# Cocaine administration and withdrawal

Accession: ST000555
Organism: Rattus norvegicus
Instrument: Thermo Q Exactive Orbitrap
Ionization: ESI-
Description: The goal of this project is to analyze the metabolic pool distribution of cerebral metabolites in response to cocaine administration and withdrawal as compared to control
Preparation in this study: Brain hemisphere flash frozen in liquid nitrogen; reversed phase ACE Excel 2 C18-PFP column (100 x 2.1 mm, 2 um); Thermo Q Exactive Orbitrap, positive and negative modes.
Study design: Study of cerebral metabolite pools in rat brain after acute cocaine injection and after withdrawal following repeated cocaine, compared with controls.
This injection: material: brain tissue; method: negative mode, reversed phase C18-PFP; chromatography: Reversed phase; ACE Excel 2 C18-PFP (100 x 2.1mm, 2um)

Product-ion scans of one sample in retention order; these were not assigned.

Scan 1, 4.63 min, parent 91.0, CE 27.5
+ (up to 5%): [59.0; 88.9]
++ (5 to 25%): [71.0]
++++ (over 60%): [90.9]

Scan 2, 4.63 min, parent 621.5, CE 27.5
+ (up to 5%): [305.4; 487.5; 577.2; 602.4]
++ (5 to 25%): [560.5; 604.5]
+++ (25 to 60%): [536.5; 603.4]
++++ (over 60%): [535.5; 559.4]

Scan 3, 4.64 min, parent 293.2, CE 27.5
+++ (25 to 60%): [221.1]
++++ (over 60%): [236.1]

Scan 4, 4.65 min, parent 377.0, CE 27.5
+ (up to 5%): [293.2]
++ (5 to 25%): [358.9]
++++ (over 60%): [315.0]

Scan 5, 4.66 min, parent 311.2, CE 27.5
+ (up to 5%): [250.2; 294.2]
+++ (25 to 60%): [293.2]
++++ (over 60%): [249.2]

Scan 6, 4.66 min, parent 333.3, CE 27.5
+ (up to 5%): [203.1; 217.1; 259.2; 276.1; 283.2]
++ (5 to 25%): [205.2; 288.2; 315.3]
+++ (25 to 60%): [285.2]
++++ (over 60%): [287.1]

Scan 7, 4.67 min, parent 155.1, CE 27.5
+ (up to 5%): [99.1; 112.1; 124.8; 136.4; 139.1; 146.0]
++ (5 to 25%): [110.9; 127.1; 137.1]
++++ (over 60%): [155.1]

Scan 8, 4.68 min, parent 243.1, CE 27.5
++ (5 to 25%): [169.0]
++++ (over 60%): [125.1]

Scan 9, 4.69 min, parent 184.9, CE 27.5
++ (5 to 25%): [111.0; 123.1; 152.9; 166.4]
+++ (25 to 60%): [97.0; 115.0; 185.0]
++++ (over 60%): [89.1; 141.0; 167.0]

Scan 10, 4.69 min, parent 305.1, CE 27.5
+ (up to 5%): [249.0; 250.0; 251.1; 261.1; 262.1; 263.0; 305.2]
++ (5 to 25%): [278.1]
++++ (over 60%): [277.1]

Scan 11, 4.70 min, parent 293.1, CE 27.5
+ (up to 5%): [194.2; 248.5; 250.2; 275.2]
+++ (25 to 60%): [193.1; 221.1; 249.1]
++++ (over 60%): [236.0]

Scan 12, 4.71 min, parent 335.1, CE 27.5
+ (up to 5%): [165.1; 292.2; 299.3]
++ (5 to 25%): [271.2; 274.2; 291.3; 294.8; 318.3]
++++ (over 60%): [273.2; 317.2]

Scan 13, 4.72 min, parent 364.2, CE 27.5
+ (up to 5%): [264.2; 291.1; 346.2]
++ (5 to 25%): [247.1; 290.2; 319.0; 321.2]
++++ (over 60%): [246.2; 320.2]

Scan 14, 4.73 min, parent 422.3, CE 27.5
++ (5 to 25%): [203.0; 232.1; 257.1; 317.1; 378.1; 404.4; 406.2]
+++ (25 to 60%): [123.8; 256.1]
++++ (over 60%): [316.1]

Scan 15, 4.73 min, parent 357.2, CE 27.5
+ (up to 5%): [283.2; 296.5]
++ (5 to 25%): [294.9; 297.3; 312.5; 315.3; 340.2]
+++ (25 to 60%): [313.3; 339.2]
++++ (over 60%): [314.2]

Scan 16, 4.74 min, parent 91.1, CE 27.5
+ (up to 5%): [77.1; 89.1]
++ (5 to 25%): [59.0; 71.0]
++++ (over 60%): [90.9]

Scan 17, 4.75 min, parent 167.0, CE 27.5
+ (up to 5%): [97.0; 124.0; 136.0; 138.2; 141.0; 149.1; 150.0]
++ (5 to 25%): [167.1]
++++ (over 60%): [122.9]

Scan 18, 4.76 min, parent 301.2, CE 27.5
+ (up to 5%): [256.4; 283.0]
++++ (over 60%): [227.0]

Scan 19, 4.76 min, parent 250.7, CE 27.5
+ (up to 5%): [163.1; 166.0; 178.1]
++ (5 to 25%): [178.9; 189.0; 205.6; 208.2; 233.2; 235.2]
++++ (over 60%): [206.8]

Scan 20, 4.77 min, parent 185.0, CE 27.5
++ (5 to 25%): [113.0; 115.0; 122.0; 123.1; 139.9]
+++ (25 to 60%): [89.1; 97.0; 141.1; 184.9]
++++ (over 60%): [167.1]

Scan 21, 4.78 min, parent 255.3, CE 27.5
++ (5 to 25%): [110.9; 193.2; 196.9; 212.3; 240.0]
+++ (25 to 60%): [210.4; 238.0]
++++ (over 60%): [211.2; 236.9; 255.2]

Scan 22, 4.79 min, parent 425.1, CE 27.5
+ (up to 5%): [362.9; 407.2]
+++ (25 to 60%): [382.2]
++++ (over 60%): [381.1]

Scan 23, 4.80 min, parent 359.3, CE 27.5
+ (up to 5%): [272.3]
++ (5 to 25%): [203.1; 271.3; 281.2; 298.2; 316.2; 342.1]
+++ (25 to 60%): [341.2]
++++ (over 60%): [297.2; 315.2]

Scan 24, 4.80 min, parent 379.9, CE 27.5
+ (up to 5%): [334.9]
++++ (over 60%): [348.0]

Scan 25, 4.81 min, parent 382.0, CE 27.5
+ (up to 5%): [337.2]
+++ (25 to 60%): [348.9]
++++ (over 60%): [350.0]

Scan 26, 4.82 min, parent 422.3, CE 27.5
+ (up to 5%): [151.0; 257.0; 394.3; 406.2]
++ (5 to 25%): [123.9; 203.0; 231.9; 317.1]
+++ (25 to 60%): [256.1]
++++ (over 60%): [316.2]

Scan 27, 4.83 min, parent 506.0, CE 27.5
+ (up to 5%): [422.2; 473.3]
++ (5 to 25%): [325.3; 343.3; 461.1; 462.0; 487.2; 488.3]
+++ (25 to 60%): [400.9]
++++ (over 60%): [444.2]

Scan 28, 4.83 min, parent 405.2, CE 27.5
++ (5 to 25%): [142.9; 226.3; 286.0; 288.1; 360.2; 361.2; 386.6]
+++ (25 to 60%): [362.4; 387.3]
++++ (over 60%): [225.2]

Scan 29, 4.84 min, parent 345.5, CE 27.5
+ (up to 5%): [313.3; 327.4]
++ (5 to 25%): [271.1; 283.5; 324.4; 326.4]
+++ (25 to 60%): [280.5; 282.4; 325.4]
++++ (over 60%): [281.5]

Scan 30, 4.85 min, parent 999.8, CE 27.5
+ (up to 5%): [977.8; 982.5; 984.7]
++ (5 to 25%): [980.5]
++++ (over 60%): [985.4]

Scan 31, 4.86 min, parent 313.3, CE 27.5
+ (up to 5%): [296.2]
++ (5 to 25%): [252.3]
+++ (25 to 60%): [295.3]
++++ (over 60%): [251.3]

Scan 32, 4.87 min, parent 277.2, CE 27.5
++ (5 to 25%): [206.2; 221.1; 234.2]
+++ (25 to 60%): [205.1]
++++ (over 60%): [233.1]

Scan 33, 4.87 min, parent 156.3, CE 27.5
+ (up to 5%): [128.1]
++ (5 to 25%): [96.9; 100.7; 111.0; 113.0; 127.1; 137.1; 138.0; 139.1]
++++ (over 60%): [156.2]

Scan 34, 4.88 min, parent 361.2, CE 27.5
+ (up to 5%): [203.2; 245.3; 297.2; 325.3]
++ (5 to 25%): [300.3; 318.4; 344.2]
+++ (25 to 60%): [317.2; 343.2]
++++ (over 60%): [299.2]

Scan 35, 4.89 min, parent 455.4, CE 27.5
++ (5 to 25%): [323.4; 381.4; 412.4; 438.3]
+++ (25 to 60%): [437.3]
++++ (over 60%): [336.3; 340.4; 380.2; 393.3; 411.4]

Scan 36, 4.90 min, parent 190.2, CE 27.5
++ (5 to 25%): [189.2]
++++ (over 60%): [190.2]

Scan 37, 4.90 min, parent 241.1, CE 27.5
+ (up to 5%): [83.0; 85.1; 195.1; 197.3; 205.1; 221.1; 224.0]
++ (5 to 25%): [111.1]
++++ (over 60%): [129.0; 223.1]

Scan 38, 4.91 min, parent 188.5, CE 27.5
+ (up to 5%): [143.0; 162.9; 169.2]
++++ (over 60%): [188.1]

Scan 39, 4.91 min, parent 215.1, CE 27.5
+ (up to 5%): [170.0; 171.1]
++ (5 to 25%): [179.2; 195.2; 198.1]
+++ (25 to 60%): [169.1]
++++ (over 60%): [197.0]

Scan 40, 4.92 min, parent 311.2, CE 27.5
+ (up to 5%): [139.1; 181.0; 193.1; 209.1; 249.2; 267.2]
++ (5 to 25%): [171.1; 211.2; 294.2]
++++ (over 60%): [293.1]

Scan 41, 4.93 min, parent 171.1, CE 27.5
+ (up to 5%): [127.1; 153.0]
++++ (over 60%): [171.1]

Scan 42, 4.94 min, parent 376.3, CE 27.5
++ (5 to 25%): [257.4; 314.3; 331.2; 344.2; 357.3; 360.2]
+++ (25 to 60%): [301.1; 343.2; 359.3]
++++ (over 60%): [358.3]

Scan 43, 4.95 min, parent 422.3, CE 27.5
++ (5 to 25%): [151.0; 203.0; 232.0; 257.1; 314.2; 317.1; 377.2]
+++ (25 to 60%): [123.9; 256.1]
++++ (over 60%): [316.1]

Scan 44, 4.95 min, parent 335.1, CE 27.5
++ (5 to 25%): [207.2; 237.3; 247.2; 255.3; 259.1; 299.3; 316.1; 318.2]
+++ (25 to 60%): [294.9]
++++ (over 60%): [317.2]

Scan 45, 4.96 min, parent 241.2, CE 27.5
++ (5 to 25%): [129.0; 177.1; 178.4; 197.0; 198.1; 224.1]
+++ (25 to 60%): [113.0; 184.3; 223.2]
++++ (over 60%): [127.0]

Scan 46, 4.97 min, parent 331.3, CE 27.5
+ (up to 5%): [331.3]
++ (5 to 25%): [314.3]
++++ (over 60%): [313.3]

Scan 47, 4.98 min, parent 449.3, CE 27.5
+ (up to 5%): [285.1; 405.2; 419.2; 432.3]
++ (5 to 25%): [243.0; 355.2; 386.3; 404.3; 431.2]
++++ (over 60%): [385.2]

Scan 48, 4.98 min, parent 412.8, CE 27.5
++++ (over 60%): [369.0]

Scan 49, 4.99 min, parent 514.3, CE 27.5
+ (up to 5%): [354.3; 369.2; 371.4; 412.3; 430.5; 497.3; 512.4]
++ (5 to 25%): [353.3; 496.3]
++++ (over 60%): [514.3]

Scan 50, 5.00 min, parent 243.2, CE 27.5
+ (up to 5%): [97.0]
++ (5 to 25%): [99.0; 127.0; 198.1; 207.1; 223.1; 224.2; 225.1; 243.1]
++++ (over 60%): [197.2]

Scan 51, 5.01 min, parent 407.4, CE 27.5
++ (5 to 25%): [251.2; 289.2; 327.3; 344.4; 346.3; 353.2; 371.2; 389.3]
++++ (over 60%): [343.3; 345.3]

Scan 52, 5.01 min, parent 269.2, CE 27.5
+ (up to 5%): [170.1; 225.2; 233.2; 249.3]
++ (5 to 25%): [171.2; 197.1; 223.2; 252.2]
+++ (25 to 60%): [169.1]
++++ (over 60%): [251.2]

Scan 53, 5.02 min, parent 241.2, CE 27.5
+ (up to 5%): [80.9; 140.1; 198.2]
++ (5 to 25%): [83.1; 139.1; 141.1; 197.1; 224.1]
+++ (25 to 60%): [157.2]
++++ (over 60%): [223.1]

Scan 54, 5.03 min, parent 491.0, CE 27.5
++ (5 to 25%): [399.1; 428.1; 433.2; 434.5; 446.2; 447.1; 449.3; 491.2]
++++ (over 60%): [429.2; 473.2]

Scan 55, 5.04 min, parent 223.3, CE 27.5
+ (up to 5%): [98.0; 123.3; 142.1; 179.1; 223.0]
++ (5 to 25%): [96.0; 123.9; 195.1; 205.1]
++++ (over 60%): [141.0]

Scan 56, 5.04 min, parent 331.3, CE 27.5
+ (up to 5%): [331.3]
++ (5 to 25%): [314.2]
++++ (over 60%): [313.3]

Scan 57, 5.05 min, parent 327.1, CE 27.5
+ (up to 5%): [282.2; 308.4; 310.2]
++ (5 to 25%): [251.2; 269.1; 296.2; 297.3]
+++ (25 to 60%): [309.1]
++++ (over 60%): [265.1; 295.2]

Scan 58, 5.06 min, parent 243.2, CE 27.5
+ (up to 5%): [84.9; 157.1; 199.2; 243.1]
++ (5 to 25%): [141.1; 198.1; 207.1; 223.1; 225.1]
++++ (over 60%): [197.1]

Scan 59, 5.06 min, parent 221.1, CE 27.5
+ (up to 5%): [123.0; 201.1]
++ (5 to 25%): [203.1]
++++ (over 60%): [177.2]

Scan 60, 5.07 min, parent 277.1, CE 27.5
+++ (25 to 60%): [205.1]
++++ (over 60%): [233.1]

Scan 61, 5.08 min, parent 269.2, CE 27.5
+ (up to 5%): [223.3]
++ (5 to 25%): [127.0; 139.1; 155.1; 226.2; 252.2]
+++ (25 to 60%): [141.0; 157.0; 225.2]
++++ (over 60%): [251.2]

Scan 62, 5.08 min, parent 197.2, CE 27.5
+ (up to 5%): [137.0; 154.0; 167.0; 177.9; 180.1; 181.1]
++ (5 to 25%): [153.0; 165.0]
+++ (25 to 60%): [179.1]
++++ (over 60%): [197.0]

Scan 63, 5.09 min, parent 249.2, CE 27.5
++ (5 to 25%): [206.1]
++++ (over 60%): [205.2]

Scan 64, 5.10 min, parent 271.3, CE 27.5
+ (up to 5%): [211.1]
++ (5 to 25%): [143.1; 144.0; 155.1; 227.1; 252.3; 254.4]
+++ (25 to 60%): [226.2]
++++ (over 60%): [225.2; 253.2]

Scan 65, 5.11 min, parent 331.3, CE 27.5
+ (up to 5%): [331.3]
++ (5 to 25%): [314.3]
++++ (over 60%): [313.3]

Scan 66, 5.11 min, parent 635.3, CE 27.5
+ (up to 5%): [253.3; 381.1; 544.2]
++ (5 to 25%): [307.0; 408.2; 463.2; 481.3; 482.3; 543.2]
++++ (over 60%): [407.2]

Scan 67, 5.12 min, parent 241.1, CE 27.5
++++ (over 60%): [141.0]

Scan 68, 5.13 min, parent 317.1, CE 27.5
+ (up to 5%): [229.3; 253.2; 299.2]
++++ (over 60%): [273.1]

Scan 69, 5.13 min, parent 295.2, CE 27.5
+ (up to 5%): [180.1; 292.2]
++ (5 to 25%): [181.1; 183.1; 251.2; 278.2]
+++ (25 to 60%): [171.0; 179.1; 195.1]
++++ (over 60%): [277.2]

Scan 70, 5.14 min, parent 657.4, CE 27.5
+ (up to 5%): [254.2; 381.0]
++ (5 to 25%): [253.2; 402.9; 482.4; 566.2]
+++ (25 to 60%): [245.1; 329.0; 565.3]
++++ (over 60%): [481.2]

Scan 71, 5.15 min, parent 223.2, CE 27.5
+ (up to 5%): [82.9; 97.1; 177.3; 179.1; 187.2; 195.1; 203.2]
++ (5 to 25%): [178.2]
+++ (25 to 60%): [223.1]
++++ (over 60%): [205.2]

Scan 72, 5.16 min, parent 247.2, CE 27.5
+ (up to 5%): [229.1]
++ (5 to 25%): [149.2]
++++ (over 60%): [203.3]

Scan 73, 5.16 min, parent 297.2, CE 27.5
+ (up to 5%): [253.2]
++ (5 to 25%): [169.0; 179.1; 185.1; 237.2; 251.2; 278.3; 280.3]
+++ (25 to 60%): [197.1]
++++ (over 60%): [279.2]

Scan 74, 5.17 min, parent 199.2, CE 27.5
+ (up to 5%): [181.1]
++++ (over 60%): [199.1]

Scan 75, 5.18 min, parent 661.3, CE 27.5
+ (up to 5%): [415.2; 508.4; 570.2]
++ (5 to 25%): [245.1; 307.0; 434.2; 489.2; 569.2]
+++ (25 to 60%): [507.3]
++++ (over 60%): [433.2]

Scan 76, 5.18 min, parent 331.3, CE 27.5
+ (up to 5%): [199.1; 279.2; 331.3]
++ (5 to 25%): [314.3]
++++ (over 60%): [313.2]

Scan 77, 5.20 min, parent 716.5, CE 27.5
+ (up to 5%): [256.3; 297.2; 434.3; 460.3; 478.3; 627.3]
++ (5 to 25%): [282.3; 452.3]
+++ (25 to 60%): [255.2]
++++ (over 60%): [281.2]

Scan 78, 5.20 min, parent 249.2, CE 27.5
+ (up to 5%): [82.9; 204.0; 229.1; 232.2]
++ (5 to 25%): [151.1; 231.1]
++++ (over 60%): [205.1]

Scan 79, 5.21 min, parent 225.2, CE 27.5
+ (up to 5%): [181.0; 207.2]
++++ (over 60%): [225.2]

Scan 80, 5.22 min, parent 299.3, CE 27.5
++ (5 to 25%): [169.3; 184.9; 239.3; 254.2; 280.2; 282.2]
+++ (25 to 60%): [183.0; 184.0; 253.2]
++++ (over 60%): [281.2]

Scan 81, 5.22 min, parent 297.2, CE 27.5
+ (up to 5%): [279.3]
++ (5 to 25%): [139.1; 155.1; 184.0; 198.0; 233.3; 254.2; 297.2]
+++ (25 to 60%): [253.2]
++++ (over 60%): [182.9]

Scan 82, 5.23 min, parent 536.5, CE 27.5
++ (5 to 25%): [207.2; 337.4; 352.3; 488.6]
+++ (25 to 60%): [310.4; 311.3; 504.5; 507.6]
++++ (over 60%): [336.4; 506.5]

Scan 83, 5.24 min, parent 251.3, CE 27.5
+ (up to 5%): [151.1; 152.1; 230.3; 231.5; 233.3; 248.3]
++ (5 to 25%): [205.2; 207.2; 232.2]
++++ (over 60%): [206.1]

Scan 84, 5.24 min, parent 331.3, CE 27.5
+ (up to 5%): [331.3]
+++ (25 to 60%): [314.2]
++++ (over 60%): [313.2]

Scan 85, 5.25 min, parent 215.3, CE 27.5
++ (5 to 25%): [196.3]
++++ (over 60%): [215.1]

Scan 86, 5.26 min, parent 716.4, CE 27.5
+ (up to 5%): [253.2; 256.4; 434.4; 453.4; 460.4; 478.3]
++ (5 to 25%): [282.4; 452.4]
+++ (25 to 60%): [255.2]
++++ (over 60%): [281.3]

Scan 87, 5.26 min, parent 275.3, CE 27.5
++ (5 to 25%): [177.1; 257.2]
++++ (over 60%): [231.2]

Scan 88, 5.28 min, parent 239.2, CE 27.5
+ (up to 5%): [195.2; 219.2; 222.3; 223.2]
++ (5 to 25%): [221.1]
++++ (over 60%): [239.2]

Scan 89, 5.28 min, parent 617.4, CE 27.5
++ (5 to 25%): [223.0; 258.2; 302.2; 316.2; 438.3]
+++ (25 to 60%): [241.0; 257.3]
++++ (over 60%): [301.2; 315.0; 437.1]

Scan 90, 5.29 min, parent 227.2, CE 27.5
+ (up to 5%): [125.1; 153.1; 209.2]
++++ (over 60%): [227.2]

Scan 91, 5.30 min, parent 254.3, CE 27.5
+ (up to 5%): [121.1; 197.5; 211.3; 226.0; 235.5]
++ (5 to 25%): [233.3; 238.2]
+++ (25 to 60%): [234.3]
++++ (over 60%): [254.3]

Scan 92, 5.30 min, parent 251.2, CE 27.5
+ (up to 5%): [83.2; 207.1; 215.3; 218.0; 231.3]
++ (5 to 25%): [234.2; 251.2]
++++ (over 60%): [233.2]

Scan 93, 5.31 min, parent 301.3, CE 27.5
+ (up to 5%): [203.1; 223.3; 283.2]
++++ (over 60%): [257.2]

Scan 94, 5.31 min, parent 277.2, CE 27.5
+ (up to 5%): [205.1; 219.1; 257.2; 260.2; 275.3; 277.2]
++ (5 to 25%): [179.2; 234.3]
+++ (25 to 60%): [259.2]
++++ (over 60%): [233.2]

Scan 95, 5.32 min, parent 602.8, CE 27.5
+ (up to 5%): [253.3; 299.1; 433.4]
++ (5 to 25%): [258.3; 273.1; 278.3; 302.2]
+++ (25 to 60%): [257.2]
++++ (over 60%): [277.2; 301.3]

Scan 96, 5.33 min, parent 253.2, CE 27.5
+ (up to 5%): [83.1; 97.1; 217.2; 233.0; 236.2]
++ (5 to 25%): [235.1]
++++ (over 60%): [253.2]

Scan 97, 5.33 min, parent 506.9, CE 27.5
++ (5 to 25%): [212.3; 287.2; 351.2; 365.4; 463.5; 464.6; 475.4; 476.5; 488.5]
++++ (over 60%): [279.2]

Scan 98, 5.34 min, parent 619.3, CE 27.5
+ (up to 5%): [223.0; 241.9; 316.1]
++ (5 to 25%): [259.2; 304.3; 440.4]
+++ (25 to 60%): [241.0; 315.0]
++++ (over 60%): [303.2; 439.2]

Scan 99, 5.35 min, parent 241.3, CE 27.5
+ (up to 5%): [224.3]
++ (5 to 25%): [223.2]
++++ (over 60%): [241.2]

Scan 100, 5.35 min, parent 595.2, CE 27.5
+ (up to 5%): [223.0; 242.0; 316.0; 333.1]
++ (5 to 25%): [280.3; 416.3]
+++ (25 to 60%): [240.9; 315.0]
++++ (over 60%): [279.2; 415.2]
